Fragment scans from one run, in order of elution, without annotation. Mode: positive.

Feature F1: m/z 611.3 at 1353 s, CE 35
174.2:3 195.1:15 196.2:6 224.2:2 236.2:7 237.2:5 365.3:8 366.2:13 367.1:4 368.3:7 369.2:8 370.3:2 397.2:48 398.3:98 399.2:16 414.3:2 435.2:3 436.4:10 437.2:13 448.2:44 449.2:100 450.3:20 578.2:34 579.2:8 592.3:4 593.3:6

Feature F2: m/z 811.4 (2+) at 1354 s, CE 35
308.3:3 456.3:2 666.1:13 667.0:2 680.1:45 681.0:10 722.6:12 727.8:5 728.7:2 736.6:100 737.6:19 788.2:18 789.0:5 793.4:10 794.6:2 801.7:7 994.5:4 1065.5:8 1066.6:3 1164.5:16 1165.5:10 1166.6:3 1221.7:6 1222.7:4

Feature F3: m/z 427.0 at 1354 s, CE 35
213.0:2 278.2:11 338.2:2 355.3:3 380.9:3 382.3:2 383.1:3 395.1:5 396.1:5 408.8:6 410.9:100 412.0:27 418.9:2

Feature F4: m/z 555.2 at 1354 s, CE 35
223.4:8 267.1:7 298.7:7 356.2:16 360.1:10 370.9:71 372.0:100 389.0:9 425.7:7 440.7:6 458.0:9 467.0:14 473.5:6 475.0:9 491.3:6 493.1:14 498.3:6 505.7:7 508.6:24 511.5:7 517.2:8 519.7:32 522.6:11 527.6:14 528.9:10 534.8:7 536.3:24 537.2:36 538.3:29 539.6:23 540.7:8 542.6:18 543.4:9 548.4:19 549.0:9 555.0:8

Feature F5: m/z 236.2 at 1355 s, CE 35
86.1:42 87.1:21 151.1:8 166.1:100 221.2:5

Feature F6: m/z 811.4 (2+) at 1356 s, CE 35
308.2:3 665.8:8 666.6:8 680.1:50 681.1:8 722.6:13 723.5:5 727.8:4 728.4:2 736.6:100 737.5:20 788.1:21 789.1:3 793.1:5 793.9:3 802.0:6 994.5:4 995.6:2 1065.5:7 1066.5:4 1164.5:17 1165.5:9 1166.6:4 1221.5:6 1222.6:6

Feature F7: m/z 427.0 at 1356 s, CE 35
278.1:13 354.2:2 381.1:4 383.0:3 385.0:3 395.0:8 396.0:3 409.2:5 410.9:100 412.0:12

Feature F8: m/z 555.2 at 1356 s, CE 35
195.2:5 355.2:5 355.9:8 370.8:36 371.9:100 388.0:5 433.7:11 458.1:21 461.8:6 463.8:14 467.3:13 468.1:8 480.1:8 482.9:6 484.0:5 496.2:6 499.1:13 508.8:27 509.9:16 510.9:6 511.9:11 513.0:12 517.2:8 520.0:40 526.3:6 528.1:9 529.3:10 533.1:9 534.7:27 536.3:36 537.3:40 538.6:20 539.5:22 542.8:23 543.4:8 549.1:14

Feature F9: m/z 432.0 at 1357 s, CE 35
396.3:2 399.0:44 400.0:14 413.1:34 414.9:100 415.9:29 422.5:2

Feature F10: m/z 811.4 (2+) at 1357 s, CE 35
308.2:2 666.1:12 667.0:3 680.1:45 681.0:9 722.4:7 723.1:7 727.8:4 728.6:2 736.6:100 737.5:18 787.9:10 788.6:12 793.2:5 794.2:5 801.6:6 994.5:4 995.4:2 1065.5:9 1066.5:3 1164.5:15 1165.6:11 1166.6:4 1221.5:6 1222.6:4

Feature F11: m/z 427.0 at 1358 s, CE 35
278.1:8 381.0:3 383.0:3 395.0:5 396.1:3 400.3:2 409.1:5 410.0:5 411.0:100 412.0:14

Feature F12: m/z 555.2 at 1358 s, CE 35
356.2:29 371.0:65 372.0:100 394.4:11 396.4:9 402.6:10 407.5:9 426.9:17 461.6:13 466.7:8 467.4:11 468.0:9 473.6:12 490.0:12 490.8:11 491.9:15 495.0:11 508.9:51 511.8:22 513.9:9 519.8:49 524.5:19 525.4:16 527.2:16 528.5:10 530.3:23 531.4:9 534.5:46 536.4:37 537.2:50 538.5:83 539.3:8 540.0:47 541.0:9 542.9:43 548.6:55

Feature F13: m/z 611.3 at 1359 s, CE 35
174.3:3 195.1:14 196.1:8 236.2:5 237.1:5 337.3:2 349.3:2 365.3:6 366.2:11 367.2:2 368.2:6 369.3:10 397.3:44 398.3:100 399.3:18 435.2:3 436.2:5 437.2:16 448.2:44 449.3:99 450.2:19 578.3:30 579.3:9 592.5:5 593.3:5

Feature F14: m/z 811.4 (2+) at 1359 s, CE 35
308.2:2 666.1:10 667.0:2 680.1:42 681.0:9 722.7:13 723.5:4 727.7:4 736.6:100 737.6:14 788.1:18 789.0:5 792.9:3 793.6:4 801.8:4 994.6:4 1065.5:6 1066.5:4 1164.6:16 1165.6:8 1166.6:3 1221.5:6 1222.6:5

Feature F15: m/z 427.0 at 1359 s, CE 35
278.2:10 381.1:3 386.0:3 394.9:10 396.2:4 408.5:3 409.2:5 410.4:6 411.1:100 412.1:19 413.0:4

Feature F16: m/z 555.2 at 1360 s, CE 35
290.1:5 356.1:28 370.9:56 372.0:100 404.4:11 427.9:7 439.9:5 457.9:7 467.3:17 482.5:7 486.5:8 492.1:7 495.2:5 499.2:5 500.0:6 508.8:37 509.5:5 512.0:10 513.7:10 518.5:8 519.6:12 520.2:7 523.7:7 526.3:5 530.3:6 531.5:9 534.7:22 536.5:25 537.4:46 538.3:10 539.6:15 540.5:7 541.5:4 542.9:25 546.3:6 548.7:22

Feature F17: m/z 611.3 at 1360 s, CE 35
174.1:3 195.1:13 196.1:5 236.2:9 237.2:3 336.2:2 337.4:2 365.2:5 366.2:10 367.3:3 368.2:5 369.3:7 397.3:43 398.3:99 399.3:18 434.3:2 435.2:3 436.2:6 437.2:14 438.2:2 448.2:41 449.2:100 450.3:17 578.3:32 579.3:8 592.3:3 593.4:5

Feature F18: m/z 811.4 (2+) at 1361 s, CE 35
308.2:2 665.8:7 666.6:6 679.8:23 680.5:27 681.5:2 722.6:11 723.5:3 728.2:4 736.6:100 737.5:19 788.1:17 789.1:5 793.2:8 794.1:3 801.8:6 994.5:4 1065.5:7 1066.6:3 1164.6:15 1165.6:8 1166.6:2 1221.5:6 1222.6:5

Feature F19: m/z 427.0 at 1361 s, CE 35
278.0:9 341.0:2 381.0:3 383.1:3 394.9:7 408.4:3 409.2:6 410.0:6 410.9:100 411.9:18

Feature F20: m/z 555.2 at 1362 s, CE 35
223.2:16 251.4:14 355.9:36 370.9:57 372.0:100 419.5:8 430.0:10 437.2:9 444.1:8 456.7:14 457.8:9 461.5:22 462.2:17 468.7:13 495.4:11 505.8:13 508.6:21 509.7:9 511.9:32 513.4:12 515.2:10 520.0:22 524.1:24 525.0:10 528.0:10 531.4:15 533.2:8 534.7:26 536.2:23 537.2:43 538.2:27 539.8:24 540.8:15 543.3:9 548.5:51 549.9:10

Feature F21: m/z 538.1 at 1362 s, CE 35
281.3:7 283.3:3 297.6:6 326.4:3 353.9:3 355.0:2 375.9:3 379.2:2 430.8:2 445.8:4 462.4:2 463.0:3 463.8:2 470.1:6 472.1:2 491.8:10 495.1:3 496.4:3 502.0:5 505.0:7 505.8:5 507.0:4 518.1:3 519.9:100 520.7:3 522.0:12 522.9:4 529.4:10 530.2:9 535.9:4

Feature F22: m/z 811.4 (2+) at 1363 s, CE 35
308.1:4 456.2:3 538.2:2 555.3:2 666.2:18 667.0:4 671.3:2 680.1:72 681.0:19 722.4:11 723.2:10 727.6:9 728.6:2 736.3:93 737.1:100 788.1:28 789.2:7 792.8:5 793.4:10 794.1:9 801.8:9 994.5:6 995.6:3 1065.6:15 1066.6:8 1164.5:25 1165.6:16 1166.6:5 1221.5:10 1222.5:6 1223.4:2

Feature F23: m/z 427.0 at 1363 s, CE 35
278.1:9 279.1:3 382.9:4 395.1:5 408.4:5 409.3:2 410.9:100 412.0:16 413.0:3

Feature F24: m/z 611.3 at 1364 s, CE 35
174.2:2 195.1:16 196.1:5 236.1:6 237.2:5 365.2:5 366.2:11 367.2:4 368.2:4 369.2:9 370.2:3 381.3:2 397.2:41 398.2:98 399.2:24 435.3:4 436.2:7 437.2:16 438.3:4 448.3:44 449.2:100 450.3:29 578.3:25 579.3:10 592.4:4 593.3:6

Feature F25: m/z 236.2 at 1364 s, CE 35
86.1:41 87.2:24 151.2:7 166.1:100 221.1:4

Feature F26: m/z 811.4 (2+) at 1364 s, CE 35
456.3:2 555.3:2 665.9:8 666.6:6 679.8:30 680.5:26 722.7:13 728.1:4 736.6:100 737.5:14 788.1:15 789.1:4 793.2:6 794.1:5 801.7:5 994.4:3 1065.5:6 1066.5:3 1164.5:15 1165.6:9 1166.6:3 1221.6:7 1222.5:5

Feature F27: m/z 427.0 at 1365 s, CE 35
278.2:9 279.1:2 381.1:2 383.1:5 395.0:5 408.7:5 409.7:3 411.0:100 412.1:18 418.7:2

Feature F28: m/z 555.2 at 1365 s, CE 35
267.5:5 355.3:7 356.2:11 370.9:39 371.9:100 381.3:4 387.1:7 389.1:7 427.3:5 427.9:5 458.1:10 462.6:12 463.2:6 469.0:9 471.8:8 497.1:6 505.8:6 508.8:19 511.9:5 513.7:13 520.1:20 521.0:6 524.6:5 526.1:24 529.1:9 531.6:5 533.2:7 534.4:15 536.2:18 536.9:55 538.0:20 539.1:7 539.9:20 542.8:26 543.8:11 548.4:13

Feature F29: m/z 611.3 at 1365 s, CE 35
174.2:3 195.2:14 196.2:7 224.2:3 236.2:6 237.2:4 337.2:2 365.3:5 366.2:11 367.2:3 368.3:7 369.2:10 381.2:3 397.2:43 398.2:97 399.3:19 435.4:2 436.3:9 437.2:12 438.3:2 448.3:46 449.2:100 450.3:23 561.2:2 578.3:30 579.4:10 592.3:3 593.3:4

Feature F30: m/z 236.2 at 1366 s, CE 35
86.1:44 87.1:24 151.1:9 166.2:100 221.1:3

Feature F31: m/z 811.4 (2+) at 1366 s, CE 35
308.2:2 456.2:2 665.8:6 666.5:9 680.1:45 680.9:8 681.6:2 722.7:12 727.7:3 728.4:2 736.6:100 737.5:19 788.1:18 789.1:5 792.8:3 793.6:7 801.8:6 994.4:4 1065.4:6 1066.5:6 1164.6:15 1165.6:10 1166.6:4 1221.6:7 1222.6:4

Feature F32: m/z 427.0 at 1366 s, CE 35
278.1:8 352.0:2 366.0:2 381.0:3 382.2:2 395.1:5 396.1:3 404.1:2 409.0:5 411.0:100 412.1:16 413.0:2 426.8:2

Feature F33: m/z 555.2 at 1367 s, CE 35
268.2:13 284.7:12 286.8:12 356.1:60 371.0:100 372.0:63 389.1:14 391.2:18 407.1:27 457.4:18 462.2:16 466.6:16 467.9:36 474.6:14 482.2:17 491.4:27 496.2:16 499.4:29 502.7:14 504.7:37 508.8:48 511.2:28 513.6:17 519.9:57 521.7:18 523.7:14 528.9:15 534.4:20 536.2:41 537.1:48 538.2:68 539.1:18 539.9:28 540.7:16 548.4:32 549.2:22

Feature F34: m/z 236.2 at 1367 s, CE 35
86.1:43 87.1:24 151.0:8 166.1:100 221.1:3

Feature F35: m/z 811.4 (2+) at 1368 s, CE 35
308.3:2 456.1:3 666.1:11 667.0:4 680.1:49 681.0:10 722.6:14 723.9:3 727.6:4 728.4:2 736.6:100 737.5:18 780.4:2 788.1:20 789.1:5 793.2:8 794.3:3 801.8:5 994.4:4 995.5:4 1065.5:7 1066.5:4 1164.6:16 1165.5:9 1166.6:4 1221.5:6 1222.6:4

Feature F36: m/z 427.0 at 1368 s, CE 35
278.1:7 354.2:2 366.1:2 380.5:2 382.7:4 394.8:7 409.2:4 411.0:100 412.0:12 426.9:2

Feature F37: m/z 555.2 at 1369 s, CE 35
276.3:8 355.8:29 370.9:76 372.0:100 403.8:8 407.3:8 440.1:8 452.9:14 468.3:11 473.5:22 475.7:11 489.7:10 494.9:8 506.5:8 508.9:34 510.1:11 511.2:8 512.0:19 513.6:21 514.4:13 517.1:12 519.8:38 522.4:8 528.1:30 529.9:14 531.6:13 534.3:24 534.9:10 536.4:18 537.2:43 538.2:29 539.3:29 539.9:31 540.9:8 543.2:16 548.9:16

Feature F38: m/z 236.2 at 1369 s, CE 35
86.1:40 87.1:23 151.1:8 166.1:100 221.2:4

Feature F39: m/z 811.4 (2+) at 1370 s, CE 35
308.1:2 456.2:2 626.4:2 665.9:10 666.8:3 680.1:51 681.0:11 722.7:16 727.7:7 736.6:100 737.5:22 788.2:20 789.1:3 793.2:8 794.1:4 801.7:5 994.5:3 1065.5:7 1066.6:4 1164.6:17 1165.6:11 1166.6:3 1221.5:6 1222.6:6

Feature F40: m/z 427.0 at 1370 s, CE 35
204.1:2 278.2:9 383.0:4 395.0:8 396.0:3 408.8:3 410.9:100 412.0:20

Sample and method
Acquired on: LTQ-FT (Thermo Fisher Scientific)
This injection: a blank or control run
Project: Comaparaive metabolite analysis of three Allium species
